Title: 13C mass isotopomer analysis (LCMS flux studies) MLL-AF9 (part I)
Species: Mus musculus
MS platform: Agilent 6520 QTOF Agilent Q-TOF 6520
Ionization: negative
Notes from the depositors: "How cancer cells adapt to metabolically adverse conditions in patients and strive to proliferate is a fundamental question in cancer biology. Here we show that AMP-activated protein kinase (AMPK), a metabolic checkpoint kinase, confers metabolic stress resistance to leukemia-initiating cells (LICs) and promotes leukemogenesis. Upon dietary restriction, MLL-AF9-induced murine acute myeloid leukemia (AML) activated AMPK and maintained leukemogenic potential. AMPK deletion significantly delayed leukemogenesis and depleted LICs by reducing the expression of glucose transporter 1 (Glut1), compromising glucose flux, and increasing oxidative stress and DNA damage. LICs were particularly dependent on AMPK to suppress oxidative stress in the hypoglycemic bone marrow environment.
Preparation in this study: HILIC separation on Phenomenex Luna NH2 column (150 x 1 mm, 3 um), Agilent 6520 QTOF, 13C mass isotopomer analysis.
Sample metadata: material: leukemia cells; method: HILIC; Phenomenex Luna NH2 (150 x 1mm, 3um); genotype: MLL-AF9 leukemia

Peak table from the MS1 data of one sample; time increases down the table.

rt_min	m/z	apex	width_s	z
6.52	424.789	1.3e3	99	-
6.54	445.130	2.1e3	61	-
6.54	391.287	1.6e3	56	-
6.54	390.171	1.4e3	23	-
6.55	399.051	2.1e3	209	-
6.55	345.099	1.7e3	10	-
6.55	176.041	1.4e3	13	-
6.55	1035.599	1.3e3	34	-
6.57	1060.612	2.9e3	40	-
6.57	136.032	2.3e3	48	-
6.59	610.486	3.6e3	49	-
6.62	660.571	2.4e3	35	-
6.64	359.116	3.0e3	85	-
6.67	131.054	3.3e3	49	-
6.69	388.827	1.6e3	96	-
6.69	223.028	1.6e3	56	-
6.70	271.099	3.3e3	77	-
6.70	479.173	2.4e3	95	-
6.70	289.060	1.7e3	12	-
6.70	390.826	1.6e3	88	-
6.72	172.097	3.4e3	13	-
6.72	574.474	1.5e3	9	-
6.72	286.100	1.4e3	26	-
6.74	1024.635	2.1e3	36	-
6.74	852.515	1.9e3	13	-
6.74	560.150	1.3e3	6	-
6.75	327.031	3.0e3	110	-
6.75	1061.616	1.8e3	41	1
6.77	235.108	2.5e3	14	1
6.77	146.081	1.8e3	25	-
6.79	1025.639	1.3e3	42	-
6.79	848.647	1.3e3	10	-
6.80	255.232	5.4e3	286	-
6.80	599.231	4.9e3	91	-
6.80	121.029	2.5e3	29	-
6.80	850.495	2.4e3	65	-
6.80	293.156	1.3e3	5	-
6.82	289.057	1.8e3	24	-
6.84	845.564	3.8e3	86	-
6.84	265.119	2.0e3	18	-
6.84	850.596	1.4e3	27	-
6.84	692.649	1.2e3	76	-
6.85	406.158	5.5e3	93	-
6.85	389.306	1.8e3	53	1
6.85	847.639	1.5e3	10	-
6.85	256.234	1.3e3	73	-
6.87	158.080	1.5e3	20	-
6.89	600.233	2.5e3	77	1
6.89	560.153	1.6e3	21	-
6.89	851.498	1.5e3	11	-
6.90	235.180	2.6e3	111	-
6.90	323.076	1.3e3	20	-
6.92	847.609	1.6e3	10	-
6.92	851.507	1.4e3	18	-
6.94	796.535	3.8e3	57	-
6.95	177.024	3.5e3	14	-
6.97	321.074	2.5e3	103	-
6.97	407.158	2.5e3	37	1
6.99	221.091	2.4e3	37	-
7.00	207.068	4.1e3	339	-
7.00	693.323	2.6e3	15	1
7.00	445.131	2.1e3	88	-
7.00	172.957	1.6e3	48	-
7.02	850.590	1.6e3	22	-
7.02	838.548	1.3e3	45	-
7.04	741.542	2.0e3	14	-
7.04	176.043	1.4e3	89	-
7.05	392.087	3.6e3	17	-
7.05	467.173	1.4e3	4	-
7.07	293.154	2.1e3	14	-
7.07	168.040	1.8e3	44	-
7.09	821.550	3.8e3	109	-
7.09	241.118	3.2e3	14	-
7.09	293.075	2.3e3	38	-
7.09	201.123	1.8e3	32	-
7.09	395.092	1.7e3	125	-
7.10	846.564	2.1e3	13	-
7.10	407.161	1.8e3	14	-
7.10	677.547	1.7e3	135	-
7.15	345.097	1.9e3	18	-
7.17	286.102	1.5e3	15	-
7.17	129.091	1.4e3	144	-
7.20	855.554	2.9e3	35	-
7.20	243.082	2.7e3	26	-
7.20	317.117	1.6e3	43	-
7.20	425.201	1.4e3	36	-
7.20	395.276	1.3e3	10	-
7.22	822.557	1.5e3	26	-
7.22	687.611	1.3e3	10	-
7.24	740.542	2.2e3	28	-
7.24	196.027	2.0e3	19	-
7.24	884.572	1.7e3	40	-
7.25	181.965	4.3e3	43	-
7.25	761.559	1.5e3	35	-
7.25	439.070	1.3e3	42	-
7.27	666.600	3.0e3	144	-
7.29	383.108	2.3e3	12	-
7.29	889.571	2.0e3	36	-
7.29	265.118	2.0e3	8	-
7.29	528.108	1.9e3	30	-
7.29	856.559	1.7e3	40	-
7.29	733.548	1.7e3	56	-
7.30	805.984	3.6e3	4	-
7.30	806.505	3.6e3	43	-
7.30	119.038	3.3e3	71	-
7.30	997.011	2.8e3	4	-
7.30	231.133	2.2e3	39	-
7.30	848.645	1.5e3	11	-
7.30	368.245	1.4e3	83	-
7.30	832.518	1.3e3	50	-
7.30	675.490	1.3e3	25	-
7.30	390.824	1.3e3	15	-
7.32	638.208	2.2e3	359	-
7.32	864.560	1.8e3	30	-
7.34	653.120	1.9e3	29	-
7.34	677.544	1.7e3	6	-
7.34	417.998	1.2e3	16	-
7.35	908.587	4.0e3	32	-
7.35	560.470	3.1e3	59	1
7.35	751.555	1.8e3	82	-
7.35	662.556	1.4e3	31	-
7.37	286.976	2.5e3	26	-
7.37	873.447	1.6e3	18	-
7.37	543.013	1.6e3	25	-
7.39	660.559	2.8e3	56	-
7.39	327.029	2.3e3	12	-
7.39	626.063	1.9e3	15	-
7.39	517.149	1.5e3	75	-
7.39	395.272	1.3e3	66	-
7.39	271.151	1.3e3	43	-
7.39	778.137	1.3e3	24	-
7.40	1006.584	3.2e3	23	1
7.40	506.124	3.0e3	20	1
7.40	661.543	2.6e3	127	-
7.40	807.507	2.1e3	48	-
7.40	620.482	1.3e3	49	-
7.40	869.573	1.3e3	17	-
7.40	999.110	1.3e3	12	-
7.42	79.957	4.5e3	22	-
7.42	559.467	2.2e3	40	-
7.42	1131.598	2.0e3	18	1
7.42	653.114	1.7e3	23	-
7.42	1006.183	1.4e3	10	-
7.44	874.095	4.0e3	12	1
7.44	271.096	3.6e3	39	-
7.44	881.169	2.2e3	15	-
7.44	646.047	1.9e3	15	-
7.44	896.076	1.6e3	13	-
7.45	756.153	3.3e3	17	-
7.47	523.029	1.7e3	19	-
7.47	502.091	1.5e3	14	-
7.49	558.464	4.9e3	57	-
7.49	771.062	2.7e3	14	-
7.49	374.036	2.1e3	15	-
7.52	889.583	2.4e3	19	1
7.54	848.639	1.6e3	9	-
7.55	841.574	3.2e3	30	-
7.55	815.559	2.0e3	30	-
7.55	648.486	1.3e3	23	-
7.57	891.591	4.1e3	26	1
7.57	183.962	2.1e3	39	-
7.57	846.649	1.8e3	40	-
7.60	231.134	2.1e3	20	-
7.60	847.545	1.9e3	39	-
7.60	598.521	1.8e3	25	-
7.60	289.057	1.7e3	38	-
7.60	829.285	1.6e3	303	-
7.60	673.487	1.4e3	9	1
7.62	847.647	1.7e3	35	-
7.65	852.593	2.3e3	22	-
7.67	911.564	5.0e3	156	-
7.69	465.159	3.7e3	17	-
7.70	536.503	4.4e3	73	-
7.70	864.554	2.2e3	10	-
7.70	788.531	1.7e3	46	1
7.70	326.033	1.3e3	21	-
7.72	666.597	2.5e3	78	-
7.72	740.532	1.9e3	29	1
7.74	768.539	2.2e3	16	-
7.75	176.041	1.3e3	59	-
7.75	130.991	1.3e3	107	-
7.77	762.513	2.5e3	74	1
7.79	750.549	3.9e3	99	-
7.79	727.524	2.8e3	59	-
7.79	844.566	2.8e3	46	-
7.80	132.012	2.1e3	39	-
7.80	846.609	1.8e3	18	-
7.80	648.483	1.4e3	14	-
7.82	806.528	2.8e3	14	-
7.82	748.526	1.9e3	256	-
7.82	873.450	1.8e3	29	-
7.82	391.285	1.3e3	6	-
7.84	243.083	1.8e3	33	-
7.84	703.534	1.3e3	30	-
7.85	187.107	4.6e3	56	-
7.85	345.091	2.2e3	27	-
7.87	763.519	1.3e3	21	-
7.89	726.520	6.1e3	53	-
7.89	827.597	3.6e3	89	-
7.89	729.530	1.5e3	20	-
